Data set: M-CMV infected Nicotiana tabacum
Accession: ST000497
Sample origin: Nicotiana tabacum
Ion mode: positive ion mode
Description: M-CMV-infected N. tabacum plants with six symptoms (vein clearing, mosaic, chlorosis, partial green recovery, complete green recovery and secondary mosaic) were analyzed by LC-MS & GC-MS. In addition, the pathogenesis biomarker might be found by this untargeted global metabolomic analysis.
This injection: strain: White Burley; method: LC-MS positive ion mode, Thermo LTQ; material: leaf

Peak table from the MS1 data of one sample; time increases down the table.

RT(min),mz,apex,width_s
5.25,647.3,1.1e6,2
5.25,345.5,2.9e5,3
5.25,645.5,1.1e5,3
5.25,377.3,9.3e4,4
5.25,330.2,8.2e4,2
5.25,296.2,1.7e5,2
5.27,340.1,9.5e5,2
5.27,701.5,2.7e5,2
5.27,671.6,1.2e5,2
5.27,662.1,1.1e5,2
5.27,666.3,9.3e4,2
5.27,338.5,2.1e5,4
5.27,249.3,1.4e5,2
5.27,339.5,1.0e5,4
5.29,96.0,3.9e5,5
5.29,360.1,1.3e6,2
5.29,365.3,5.7e5,2
5.29,359.4,1.9e5,2
5.31,287.3,1.8e5,2
5.31,327.3,1.8e5,2
5.32,279.1,6.1e6,3
5.32,573.3,1.6e6,2
5.32,579.0,1.6e6,3
5.32,301.2,1.1e6,3
5.32,295.7,1.0e6,2
5.32,504.2,2.5e5,1
5.32,509.5,2.3e5,1
5.32,574.9,2.0e5,1
5.32,294.4,8.9e4,3
5.32,312.1,7.2e4,2
5.33,293.3,1.2e5,2
5.34,295.3,3.1e5,3
5.34,329.4,9.1e4,2
5.34,271.3,1.2e5,2
5.35,554.7,8.7e4,2
5.36,399.4,1.3e5,2
5.39,310.3,1.4e5,2
5.39,324.2,1.2e5,2
5.39,288.3,1.1e5,4
5.39,404.2,1.1e5,3
5.39,699.6,1.0e6,2
5.39,694.3,6.6e5,2
5.39,95.7,2.4e5,3
5.39,767.2,9.3e4,2
5.41,290.2,1.2e6,2
5.41,636.3,5.9e5,1
5.41,559.6,3.4e5,2
5.41,577.4,1.8e5,2
5.41,289.3,3.5e6,2
5.41,329.4,1.5e6,2
5.41,271.3,1.2e6,2
5.41,306.2,4.7e5,2
5.41,634.5,4.2e5,2
5.41,303.4,3.1e5,1
5.41,880.3,1.6e5,2
5.41,397.3,7.8e4,2
5.42,324.0,2.7e6,2
5.42,323.5,3.4e5,3
5.43,304.1,1.4e6,2
5.43,309.3,1.8e5,2
5.43,518.5,7.3e4,1
5.45,537.5,4.7e5,2
5.45,532.3,2.8e5,2
5.46,765.7,1.0e5,3
5.46,268.3,8.6e4,2
5.48,324.2,2.2e5,2
5.48,316.1,1.7e5,2
5.48,323.3,1.4e5,2
5.48,880.1,1.0e5,4
5.48,322.2,8.2e4,2
5.48,289.3,2.5e6,2
5.48,635.3,1.8e6,2
5.48,306.1,1.4e6,2
5.48,329.4,1.1e6,2
5.48,271.3,9.5e5,2
5.48,634.7,5.3e5,2
5.48,559.5,2.8e5,1
5.48,305.4,2.0e5,2
5.48,577.4,1.4e5,2
5.48,303.3,1.1e5,2
5.49,325.2,8.3e4,2
5.51,520.5,3.1e5,1
5.51,745.7,2.3e5,2
5.51,542.5,1.9e5,1
5.51,393.3,1.2e5,2
5.51,318.3,8.9e4,4
5.52,379.2,3.1e5,3
5.52,655.4,8.2e4,2
5.53,86.4,8.6e4,3
5.53,780.8,7.6e4,4
5.53,324.1,3.4e5,2
5.53,723.8,9.7e4,2
5.53,677.7,8.6e4,2
5.53,370.2,8.2e4,2
5.53,672.3,7.2e4,2
5.55,769.7,1.4e6,3
5.55,763.8,3.6e5,2
5.55,758.6,1.2e5,7
5.55,520.6,1.2e5,2
5.55,764.4,1.4e6,3
5.56,759.7,9.4e4,6
5.58,320.2,2.1e5,2
5.58,325.4,1.6e5,2
5.59,760.7,8.2e4,7
5.60,329.4,8.1e4,2
5.61,699.7,1.8e5,16
5.61,332.3,1.7e5,2
5.61,790.6,1.2e5,2
5.61,544.6,1.0e5,2
5.61,717.7,1.0e5,2
5.61,122.6,8.8e4,3
5.61,308.1,8.6e4,3
5.62,893.6,6.5e5,2
5.62,885.7,3.1e5,8
5.62,90.9,1.9e5,2
5.62,907.7,1.8e5,4
5.62,122.8,1.4e5,2
5.62,721.8,1.1e5,4
5.62,259.2,9.1e4,2
5.62,346.2,7.2e4,8
5.63,518.5,1.8e5,1
5.63,496.6,1.7e5,2
5.63,377.4,8.5e4,2
5.63,372.3,1.1e5,3
5.64,95.6,1.1e5,6
5.65,954.5,1.0e6,3
5.65,731.7,7.6e4,2
5.66,959.8,1.9e6,3
5.66,953.8,1.6e5,3
5.66,443.7,8.6e4,2
5.66,444.3,1.9e5,4
5.67,536.1,2.1e5,3
5.67,537.2,1.2e5,3
5.68,538.2,7.8e4,3
5.68,412.2,3.9e5,2
5.71,871.8,2.6e6,12
5.71,95.9,3.8e5,8
5.71,893.7,3.8e5,7
5.71,824.5,8.9e4,3
5.71,895.7,8.7e4,7
5.72,700.5,4.4e5,16
5.72,829.8,2.3e5,3
5.72,601.5,1.9e5,2
5.72,305.3,7.4e4,3
5.73,306.1,4.0e5,2
5.73,256.4,2.1e5,2
5.73,289.3,1.6e5,2
5.73,311.4,9.3e4,2
5.73,357.5,1.1e5,3
5.73,271.3,9.4e4,5
5.73,832.2,8.6e4,6
5.74,686.2,1.0e5,4
5.75,975.8,1.1e5,2
5.75,783.7,8.6e4,4
5.76,777.9,1.3e5,5
5.76,834.3,7.3e4,5
5.76,282.3,1.4e5,2
5.77,348.1,3.1e6,2
5.77,331.3,1.2e5,2
5.78,683.0,2.1e6,1
5.78,353.4,2.1e6,2
5.78,682.1,1.7e5,3
5.78,421.2,1.4e5,2
5.78,790.5,8.5e4,3
5.79,601.7,1.3e5,3
5.80,601.3,1.0e5,3
5.80,228.3,7.8e4,3
5.83,548.2,1.2e5,2
5.83,880.2,1.0e5,18
5.83,941.8,7.3e4,5
5.84,96.1,5.2e5,3
5.85,771.8,5.7e5,4
5.85,766.4,5.1e5,3
5.85,774.6,8.6e4,4
5.86,228.2,8.7e4,2
5.86,813.7,3.0e5,3
5.86,808.1,1.3e5,3
5.87,809.0,1.1e5,4
5.87,429.5,7.5e4,3
5.88,779.8,1.0e5,7
5.88,159.0,8.1e4,24
5.90,86.8,7.9e5,27
5.92,551.5,2.8e5,2
5.92,568.6,2.4e5,2
5.92,598.7,9.0e4,3
5.93,599.4,3.0e5,2
5.93,811.7,2.7e5,3
5.96,96.2,4.2e5,3
5.96,808.7,1.2e5,2
5.96,786.7,7.8e4,7
5.97,961.8,8.3e4,3
5.97,284.4,1.5e5,2
5.99,792.4,3.1e6,3
5.99,613.7,8.9e4,3
6.00,791.8,4.9e5,4
6.00,391.2,3.3e5,2
6.02,797.8,2.1e6,5
6.02,388.1,1.4e5,2
6.03,739.0,5.0e6,2
6.03,376.2,4.5e6,2
